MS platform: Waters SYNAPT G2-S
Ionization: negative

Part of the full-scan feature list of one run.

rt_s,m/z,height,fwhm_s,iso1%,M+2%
673,116.024,1.8e2,13,-,-
673,124.051,1.6e2,8,-,-
674,131.036,3.4e2,17,-,-
674,122.035,1.5e2,25,-,-
675,421.190,3.4e2,11,-,-
675,212.986,1.9e2,15,-,-
676,365.141,4.6e2,12,-,-
676,465.307,3.9e2,8,-,-
676,183.013,3.0e2,15,-,-
676,355.193,2.3e2,7,-,-
676,148.050,1.8e2,12,-,-
676,333.009,1.8e2,38,-,-
676,459.215,1.7e2,6,-,-
676,209.080,1.4e2,44,-,-
676,435.252,1.4e2,16,-,-
677,695.548,3.0e2,11,-,-
677,145.052,2.9e2,12,-,-
677,309.152,2.5e2,25,-,-
677,198.944,1.8e2,21,-,-
677,172.062,1.5e2,8,-,-
677,920.538,1.5e2,13,-,-
677,391.229,1.5e2,24,-,-
678,904.606,3.9e2,4,48,-
678,135.971,3.0e2,22,-,-
678,541.033,2.6e2,16,-,-
678,389.210,1.9e2,18,-,-
678,180.972,1.7e2,34,-,-
678,213.976,1.4e2,17,-,-
679,109.934,3.9e2,10,-,-
679,218.987,2.8e2,6,-,-
679,158.047,1.9e2,17,-,-
680,248.962,3.3e2,10,-,-
680,384.195,2.5e2,9,-,-
680,230.979,1.7e2,19,-,-
680,571.290,1.5e2,12,-,-
680,777.570,1.5e2,23,-,-
681,397.333,6.9e2,7,-,-
681,356.158,3.0e2,9,-,-
681,599.322,2.0e2,45,-,-
683,353.143,3.8e2,25,-,-
